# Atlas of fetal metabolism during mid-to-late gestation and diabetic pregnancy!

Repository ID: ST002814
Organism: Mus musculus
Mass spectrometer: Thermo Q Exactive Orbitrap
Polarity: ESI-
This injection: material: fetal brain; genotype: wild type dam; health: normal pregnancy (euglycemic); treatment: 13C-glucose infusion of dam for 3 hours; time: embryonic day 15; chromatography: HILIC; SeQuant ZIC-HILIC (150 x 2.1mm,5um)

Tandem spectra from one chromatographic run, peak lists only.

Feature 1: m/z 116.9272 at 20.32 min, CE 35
Peak | M/Z | I(rel)
1 | 59.0123 | 54
2 | 60.9917 | 811
3 | 72.9683 | 337
4 | 73.0280 | 334
5 | 74.9925 | 168
6 | 90.9699 | 43
7 | 99.9244 | 150
8 | 116.9272 | 1000

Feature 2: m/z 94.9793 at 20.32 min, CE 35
Peak | M/Z | I(rel)
1 | 58.9705 | 21
2 | 76.9686 | 1000
3 | 94.9792 | 730

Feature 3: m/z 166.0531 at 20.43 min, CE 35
Peak | M/Z | I(rel)
1 | 56.9943 | 6
2 | 60.9916 | 19
3 | 68.9943 | 127
4 | 79.9559 | 342
5 | 80.9638 | 35
6 | 122.0314 | 11
7 | 122.9662 | 55
8 | 140.9766 | 36
9 | 166.0531 | 1000

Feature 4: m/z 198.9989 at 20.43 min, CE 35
Peak | M/Z | I(rel)
1 | 58.9925 | 234
2 | 68.9943 | 269
3 | 74.9923 | 14
4 | 78.9577 | 44
5 | 90.9701 | 17
6 | 128.9955 | 1000
7 | 130.9915 | 24
8 | 132.9833 | 22
9 | 146.9862 | 153
10 | 154.9585 | 160
11 | 172.9771 | 27
12 | 180.9560 | 23

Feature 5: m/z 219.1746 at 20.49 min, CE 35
Peak | M/Z | I(rel)
1 | 78.9575 | 7
2 | 219.1747 | 1000

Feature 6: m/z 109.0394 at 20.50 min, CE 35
Peak | M/Z | I(rel)
1 | 54.8416 | 951
2 | 65.3917 | 1000

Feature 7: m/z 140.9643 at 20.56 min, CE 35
Peak | M/Z | I(rel)
1 | 50.9608 | 11
2 | 56.9945 | 16
3 | 58.0223 | 11
4 | 60.9916 | 13
5 | 73.8881 | 13
6 | 74.9924 | 1000
7 | 75.9933 | 64
8 | 117.0389 | 20
9 | 122.9669 | 17
10 | 140.9642 | 24

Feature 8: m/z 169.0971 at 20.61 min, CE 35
Peak | M/Z | I(rel)
1 | 94.9912 | 123
2 | 125.0958 | 189
3 | 136.9766 | 80
4 | 150.9370 | 174
5 | 169.0972 | 1000

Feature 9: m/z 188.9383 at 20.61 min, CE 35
Peak | M/Z | I(rel)
1 | 56.9944 | 551
2 | 59.9840 | 88
3 | 61.9214 | 31
4 | 74.9925 | 96
5 | 114.9637 | 151
6 | 148.9605 | 419
7 | 163.0959 | 51
8 | 188.9382 | 1000

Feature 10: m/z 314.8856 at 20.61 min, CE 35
Peak | M/Z | I(rel)
1 | 87.9768 | 67
2 | 274.8931 | 122
3 | 290.1451 | 77
4 | 296.8735 | 931
5 | 314.8845 | 1000

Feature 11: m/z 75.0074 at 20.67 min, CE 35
Peak | M/Z | I(rel)
1 | 55.9356 | 29
2 | 72.7612 | 26
3 | 72.9917 | 44
4 | 73.0284 | 29
5 | 75.0073 | 1000

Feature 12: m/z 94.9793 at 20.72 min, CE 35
Peak | M/Z | I(rel)
1 | 58.9705 | 16
2 | 76.9686 | 1000
3 | 94.9792 | 735

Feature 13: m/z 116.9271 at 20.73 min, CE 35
Peak | M/Z | I(rel)
1 | 59.0123 | 40
2 | 60.9917 | 638
3 | 72.9683 | 283
4 | 73.0280 | 270
5 | 74.9923 | 96
6 | 98.9277 | 26
7 | 99.9245 | 162
8 | 116.9271 | 1000

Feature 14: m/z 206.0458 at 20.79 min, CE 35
Peak | M/Z | I(rel)
1 | 56.9944 | 49
2 | 74.9923 | 146
3 | 79.9557 | 50
4 | 140.9646 | 102
5 | 158.9755 | 77
6 | 164.7958 | 25
7 | 166.0532 | 1000
8 | 188.9375 | 67

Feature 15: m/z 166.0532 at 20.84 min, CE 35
Peak | M/Z | I(rel)
1 | 60.9917 | 16
2 | 68.9943 | 109
3 | 79.9356 | 7
4 | 79.9559 | 343
5 | 80.9637 | 23
6 | 122.0313 | 7
7 | 122.9662 | 58
8 | 140.9768 | 29
9 | 166.0530 | 1000

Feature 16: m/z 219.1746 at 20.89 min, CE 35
Peak | M/Z | I(rel)
1 | 219.0749 | 6
2 | 219.0965 | 8
3 | 219.1307 | 9
4 | 219.1747 | 1000
5 | 219.2640 | 12

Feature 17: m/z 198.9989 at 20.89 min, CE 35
Peak | M/Z | I(rel)
1 | 58.9925 | 222
2 | 68.9943 | 264
3 | 78.9574 | 25
4 | 128.9955 | 1000
5 | 130.9906 | 14
6 | 132.9831 | 20
7 | 140.8238 | 15
8 | 146.9862 | 141
9 | 154.9586 | 158
10 | 172.9755 | 39
11 | 180.9550 | 20

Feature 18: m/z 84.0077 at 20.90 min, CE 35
Peak | M/Z | I(rel)
1 | 57.0771 | 875
2 | 61.3808 | 867
3 | 73.0734 | 968
4 | 78.6609 | 1000

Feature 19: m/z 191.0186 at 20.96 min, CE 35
Peak | M/Z | I(rel)
1 | 85.0283 | 232
2 | 87.0077 | 598
3 | 90.9699 | 422
4 | 109.1359 | 154
5 | 111.0074 | 990
6 | 150.9585 | 282
7 | 153.9475 | 159
8 | 163.9078 | 184
9 | 164.9382 | 1000
10 | 168.9476 | 228
11 | 168.9608 | 349

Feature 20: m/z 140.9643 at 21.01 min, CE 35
Peak | M/Z | I(rel)
1 | 56.9944 | 14
2 | 60.9918 | 12
3 | 71.8836 | 12
4 | 74.9924 | 1000
5 | 75.9931 | 67
6 | 93.1218 | 11
7 | 117.0402 | 16
8 | 140.9647 | 28

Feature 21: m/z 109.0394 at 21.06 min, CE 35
Peak | M/Z | I(rel)
1 | 61.8539 | 708
2 | 65.6675 | 799
3 | 76.3477 | 836
4 | 79.0101 | 1000

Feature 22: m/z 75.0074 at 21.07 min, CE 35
Peak | M/Z | I(rel)
1 | 53.9658 | 20
2 | 66.8856 | 26
3 | 69.5610 | 26
4 | 70.0448 | 24
5 | 72.9919 | 46
6 | 75.0074 | 1000

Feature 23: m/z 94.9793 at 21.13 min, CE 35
Peak | M/Z | I(rel)
1 | 58.9705 | 20
2 | 76.9486 | 15
3 | 76.9686 | 1000
4 | 94.9793 | 753

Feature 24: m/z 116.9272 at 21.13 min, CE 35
Peak | M/Z | I(rel)
1 | 59.0125 | 33
2 | 60.9917 | 654
3 | 72.9683 | 257
4 | 73.0281 | 253
5 | 74.9925 | 105
6 | 90.9701 | 41
7 | 99.0069 | 50
8 | 99.9246 | 159
9 | 116.9272 | 1000

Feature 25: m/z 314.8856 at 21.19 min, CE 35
Peak | M/Z | I(rel)
1 | 55.9797 | 52
2 | 57.9936 | 46
3 | 110.9427 | 66
4 | 188.8054 | 68
5 | 209.9502 | 68
6 | 248.9270 | 77
7 | 288.9036 | 85
8 | 296.8740 | 1000
9 | 314.8837 | 598

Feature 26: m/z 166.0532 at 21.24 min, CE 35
Peak | M/Z | I(rel)
1 | 56.9944 | 6
2 | 60.9917 | 18
3 | 68.9943 | 107
4 | 79.9355 | 6
5 | 79.9559 | 352
6 | 80.9637 | 30
7 | 122.9660 | 49
8 | 140.9767 | 28
9 | 166.0531 | 1000

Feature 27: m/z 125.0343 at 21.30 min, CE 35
Peak | M/Z | I(rel)
1 | 78.1367 | 796
2 | 78.1872 | 756
3 | 80.9110 | 934
4 | 91.2418 | 1000
5 | 91.5297 | 814
6 | 106.1636 | 750

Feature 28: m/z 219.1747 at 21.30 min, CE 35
Peak | M/Z | I(rel)
1 | 78.9576 | 6
2 | 219.1747 | 1000

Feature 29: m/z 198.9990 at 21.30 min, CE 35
Peak | M/Z | I(rel)
1 | 51.0084 | 12
2 | 58.9925 | 208
3 | 68.9944 | 236
4 | 72.9823 | 13
5 | 74.9923 | 17
6 | 78.9576 | 47
7 | 90.9700 | 17
8 | 128.9573 | 22
9 | 128.9955 | 1000
10 | 130.9907 | 17
11 | 132.9832 | 37
12 | 146.9861 | 125
13 | 154.9585 | 180
14 | 172.9760 | 43
15 | 180.9554 | 20
16 | 186.8052 | 14

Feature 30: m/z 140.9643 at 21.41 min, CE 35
Peak | M/Z | I(rel)
1 | 56.9943 | 20
2 | 69.0334 | 11
3 | 74.9924 | 1000
4 | 75.9576 | 10
5 | 75.9931 | 66
6 | 117.0394 | 17
7 | 140.9644 | 24
